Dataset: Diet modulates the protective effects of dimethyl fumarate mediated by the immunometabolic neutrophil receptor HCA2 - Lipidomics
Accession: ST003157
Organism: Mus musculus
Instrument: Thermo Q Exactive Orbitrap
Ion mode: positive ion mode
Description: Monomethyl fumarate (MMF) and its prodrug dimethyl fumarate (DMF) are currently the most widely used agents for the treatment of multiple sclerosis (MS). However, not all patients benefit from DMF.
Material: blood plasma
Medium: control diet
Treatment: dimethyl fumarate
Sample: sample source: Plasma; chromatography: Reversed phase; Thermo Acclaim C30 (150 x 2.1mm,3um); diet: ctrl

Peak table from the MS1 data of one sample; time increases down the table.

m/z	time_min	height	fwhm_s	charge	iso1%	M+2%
730.574	14.57	1.7e6	15	1	46	-
612.556	14.57	1.7e6	11	1	40	-
1147.982	14.57	8.8e5	11	1	80	-
662.572	14.57	7.9e5	16	-	-	-
854.661	14.57	5.4e5	19	1	42	-
627.534	14.57	4.4e5	13	-	-	-
752.557	14.57	3.5e5	15	1	46	-
1008.703	14.57	2.9e5	15	1	73	-
774.540	14.57	2.0e5	15	-	-	-
667.527	14.61	3.1e6	10	1	45	11
828.588	14.61	2.4e6	13	1	54	15
665.587	14.61	1.7e6	13	1	48	-
850.571	14.61	1.6e6	10	1	47	14
617.585	14.61	1.1e6	16	1	40	10
972.735	14.61	4.9e5	10	1	63	-
816.610	14.61	4.0e5	13	1	50	-
838.592	14.61	3.8e5	15	1	48	-
1054.535	14.61	2.5e5	10	-	-	-
633.485	14.61	2.5e5	10	-	-	-
564.499	14.61	2.0e5	10	-	-	-
603.534	14.65	4.0e6	10	1	44	-
638.572	14.65	3.1e6	10	1	48	26
918.558	14.65	7.1e5	10	1	49	14
339.289	14.65	5.7e5	10	-	-	-
986.547	14.65	5.2e5	10	1	54	-
994.716	14.65	3.6e5	10	1	58	-
796.619	14.68	1.8e6	18	1	46	-
872.650	14.68	1.5e6	15	1	58	-
770.603	14.68	6.3e5	37	-	-	-
850.666	14.74	9.0e6	27	1	54	-
1456.201	14.74	3.2e6	8	1	82	41
802.572	14.74	1.9e6	13	1	54	-
1638.229	14.74	1.3e6	11	1	51	-
916.678	14.74	1.2e6	13	-	-	-
893.623	14.74	9.7e5	23	-	-	-
794.642	14.74	5.9e5	42	-	-	-
820.618	14.74	5.8e5	19	-	-	-
1716.326	14.77	6.7e6	14	1	114	65
846.632	14.77	6.1e6	22	1	45	-
798.636	14.77	5.0e6	16	1	31	-
1593.263	14.77	4.7e6	11	1	102	54
1275.996	14.77	4.7e6	14	2	178	-
1643.280	14.77	3.5e6	11	1	61	36
1637.330	14.77	3.5e6	11	1	142	78
814.624	14.77	3.0e6	27	-	-	-
1659.308	14.77	2.7e6	11	-	-	-
1231.513	14.77	2.6e6	11	2	89	-
813.580	14.77	2.6e6	11	-	-	-
1309.989	14.77	2.5e6	11	1	100	29
828.642	14.77	2.4e6	16	1	50	17
1615.245	14.77	2.3e6	11	1	94	63
1661.314	14.77	2.1e6	11	1	50	-
1716.830	14.77	1.8e6	11	1	65	-
1644.792	14.77	1.7e6	7	-	-	-
1311.496	14.77	1.4e6	11	-	-	-
1633.298	14.77	1.3e6	11	1	112	-
835.747	14.77	1.2e6	18	-	-	-
1654.318	14.77	1.1e6	17	1	99	-
1281.478	14.77	1.1e6	11	2	136	-
1750.821	14.77	9.9e5	7	-	-	-
1343.985	14.77	9.6e5	14	2	156	-
1284.496	14.77	9.0e5	14	2	114	-
1619.275	14.77	9.0e5	20	1	129	-
1679.319	14.77	8.6e5	14	-	-	-
918.671	14.77	8.6e5	17	-	-	-
1040.631	14.77	7.9e5	25	-	-	-
1305.475	14.77	7.7e5	20	-	-	-
841.645	14.77	7.6e5	20	-	-	-
913.605	14.77	5.9e5	14	-	-	-
718.608	14.77	4.2e5	11	-	-	-
770.642	14.77	3.4e5	32	-	-	-
986.660	14.77	3.2e5	18	-	-	-
1648.842	14.82	9.5e6	11	1	85	19
876.681	14.82	9.2e6	18	1	53	18
851.636	14.82	3.8e6	17	1	53	22
1637.851	14.82	3.5e6	11	2	141	-
836.164	14.82	3.3e6	14	-	-	-
2055.184	14.82	2.6e6	11	1	94	-
795.673	14.82	2.5e6	11	1	53	-
2055.681	14.82	2.5e6	11	1	57	-
1682.335	14.82	1.9e6	11	2	252	-
744.625	14.82	1.8e6	20	1	45	-
776.590	14.82	1.7e6	18	1	46	-
2298.596	14.82	1.6e6	12	-	-	-
2463.019	14.82	1.4e6	11	-	-	-
1271.984	14.82	1.2e6	11	2	92	-
1640.341	14.82	9.7e5	14	-	-	-
1689.343	14.82	8.3e5	11	1	69	102
1784.317	14.82	7.5e5	14	-	-	-
872.729	14.82	7.4e5	17	-	-	-
1248.992	14.82	6.6e5	14	-	-	-
1318.982	14.82	5.8e5	15	-	-	-
1786.323	14.82	5.2e5	11	-	-	-
1283.498	14.82	4.6e5	11	-	-	-
860.651	14.82	4.6e5	31	-	-	-
1506.898	14.86	8.3e6	15	1	76	39
1995.947	14.86	2.1e6	12	1	49	-
962.717	14.86	1.9e6	12	1	60	-
1577.620	14.86	1.3e6	12	2	215	-
1589.110	14.86	1.3e6	12	2	139	-
1182.272	14.86	9.1e5	12	2	105	-
1712.337	14.86	7.4e5	15	-	-	-
1345.491	14.86	7.2e5	14	-	-	-
1545.261	14.86	7.2e5	9	-	-	-
1467.909	14.86	7.1e5	12	-	-	-
1685.329	14.86	5.7e5	20	-	-	-
1270.983	14.86	5.5e5	14	-	-	-
1172.284	14.86	5.3e5	12	-	-	-
897.634	14.86	4.8e5	14	-	-	-
1180.668	14.86	3.9e5	14	-	-	-
971.639	14.92	2.7e6	23	1	54	-
732.588	14.92	1.7e6	15	1	54	-
898.667	14.92	7.7e5	27	1	70	-
961.609	14.92	4.5e5	23	-	-	-
1053.643	14.92	3.3e5	21	-	-	-
1039.627	14.97	1.4e6	28	-	-	-
920.642	14.97	8.2e5	27	1	62	-
1107.619	14.97	7.3e5	12	1	45	-
1603.305	14.97	7.0e5	16	1	155	-
669.541	14.97	6.0e5	12	-	-	-
780.553	14.97	5.3e5	42	-	-	-
895.625	14.97	5.0e5	35	-	-	-
985.656	14.97	4.2e5	29	-	-	-
812.613	15.02	8.9e6	17	1	60	-
1622.327	15.02	6.5e6	14	1	102	52
838.628	15.02	4.1e6	21	1	49	15
994.724	15.02	2.1e6	12	1	68	-
1600.351	15.02	2.0e6	12	1	86	47
880.601	15.02	1.7e6	17	-	-	-
890.661	15.02	1.6e6	18	1	59	-
1229.498	15.02	1.3e6	12	1	48	-
1626.287	15.02	9.6e5	11	-	-	-
1690.317	15.02	7.4e5	11	1	96	-
823.157	15.02	6.3e5	14	-	-	-
906.616	15.02	6.0e5	20	1	58	-
864.644	15.02	5.4e5	20	-	-	-
1281.840	15.02	4.2e5	16	-	-	-
912.645	15.02	3.9e5	12	-	-	-
888.682	15.02	2.7e5	14	-	-	-
856.649	15.02	2.7e5	11	-	-	-
1596.311	15.07	5.2e6	14	1	101	47
756.590	15.07	3.7e6	14	1	46	11
842.662	15.07	2.2e6	27	1	55	14
819.694	15.07	1.4e6	14	1	49	17
1574.331	15.07	1.4e6	11	1	112	57
643.527	15.07	1.2e6	14	1	42	-
1216.492	15.07	1.2e6	11	1	55	-
1599.274	15.07	1.0e6	14	1	67	-
1216.992	15.07	7.8e5	11	2	83	-
638.572	15.07	7.6e5	9	-	-	-
1431.188	15.07	6.3e5	9	-	-	-
809.587	15.07	6.0e5	37	-	-	-
616.563	15.07	5.7e5	11	-	-	-
778.573	15.07	5.5e5	11	-	-	-
769.657	15.07	4.3e5	11	-	-	-
771.640	15.07	4.1e5	14	-	-	-
846.717	15.07	3.9e5	11	-	-	-
1249.980	15.07	3.7e5	11	-	-	-
1237.977	15.07	3.6e5	11	-	-	-
1251.481	15.07	3.2e5	11	-	-	-
935.592	15.07	3.0e5	25	1	56	-
615.570	15.07	2.7e5	11	-	-	-
877.638	15.12	7.6e6	17	1	51	14
641.586	15.12	4.0e6	14	1	45	11
804.587	15.12	3.2e6	14	1	47	-
945.626	15.12	1.9e6	20	1	45	19
826.568	15.12	1.7e6	14	1	52	-
1569.268	15.12	1.3e6	11	1	93	41
1013.613	15.12	1.1e6	20	1	52	17
825.622	15.12	9.8e5	17	1	51	26
1614.234	15.12	9.1e5	11	-	-	-
1591.248	15.12	7.9e5	11	1	114	-
750.574	15.12	7.8e5	17	1	44	-
1203.484	15.12	7.1e5	11	2	77	-
894.558	15.12	6.8e5	11	-	-	-
1609.298	15.12	6.1e5	28	1	112	-
867.610	15.12	5.9e5	17	1	54	-
1618.275	15.12	5.6e5	11	-	-	-
810.153	15.12	5.0e5	14	-	-	-
601.516	15.12	4.5e5	11	-	-	-
800.553	15.12	2.8e5	14	-	-	-
1003.584	15.12	2.7e5	19	-	-	-
854.666	15.12	2.5e5	11	-	-	-
822.633	15.16	4.9e6	17	1	48	-
1619.328	15.16	4.1e6	11	1	103	65
839.700	15.16	2.4e6	17	1	50	14
894.628	15.16	8.3e5	35	-	-	-
861.684	15.16	6.6e5	17	1	49	-
1081.599	15.16	5.7e5	19	1	64	-
670.635	15.16	4.3e5	11	-	-	-
1027.628	15.16	2.9e5	17	-	-	-
1095.620	15.16	2.5e5	14	1	54	-
810.682	15.21	7.1e6	10	1	64	21
630.619	15.21	6.0e6	13	1	50	9
668.595	15.21	3.9e6	11	1	44	-
892.681	15.21	2.6e6	15	1	56	20
1645.343	15.21	1.7e6	11	1	87	-
628.603	15.21	1.6e6	11	1	45	-
852.684	15.21	1.4e6	43	1	51	-
1642.339	15.21	1.4e6	9	1	96	61
